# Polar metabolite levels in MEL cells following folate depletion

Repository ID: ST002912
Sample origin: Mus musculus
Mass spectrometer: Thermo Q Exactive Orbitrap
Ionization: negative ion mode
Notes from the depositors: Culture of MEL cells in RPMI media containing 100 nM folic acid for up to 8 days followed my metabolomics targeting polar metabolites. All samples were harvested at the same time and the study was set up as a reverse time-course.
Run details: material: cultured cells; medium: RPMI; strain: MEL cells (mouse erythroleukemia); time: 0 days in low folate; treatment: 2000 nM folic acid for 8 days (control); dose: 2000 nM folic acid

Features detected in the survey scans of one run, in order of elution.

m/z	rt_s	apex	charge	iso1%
481.260	102	1.3e5	-	-
716.529	102	1.3e5	-	-
255.246	102	1.2e5	-	-
742.544	102	1.2e5	1	48
323.191	102	1.2e5	-	-
305.250	102	1.2e5	-	-
305.217	102	1.1e5	-	-
562.523	102	1.1e5	-	-
329.250	102	1.0e5	-	-
661.449	102	9.5e4	-	-
555.276	102	9.1e4	-	-
750.550	102	7.9e4	-	-
507.275	102	7.8e4	-	-
697.486	102	7.1e4	-	-
90.954	102	7.0e4	-	-
267.234	104	4.7e5	1	17
279.165	104	2.2e5	-	-
307.160	104	2.1e5	-	-
303.234	104	2.0e5	-	-
435.959	104	1.7e5	-	-
415.345	104	1.6e5	-	-
571.169	104	1.5e5	-	-
293.144	104	1.4e5	-	-
350.308	104	1.3e5	-	-
723.522	104	1.3e5	-	-
417.360	104	1.2e5	-	-
359.282	104	1.1e5	-	-
436.245	104	1.1e5	-	-
618.588	104	1.1e5	-	-
329.307	104	1.0e5	-	-
334.313	104	9.7e4	-	-
79.957	104	8.4e4	-	-
335.191	104	8.1e4	-	-
387.313	104	6.3e4	-	-
183.012	104	6.3e4	-	-
779.534	104	6.0e4	-	-
91.040	104	5.2e4	-	-
312.300	104	4.7e4	-	-
361.134	105	4.3e5	-	-
277.185	105	3.1e5	-	-
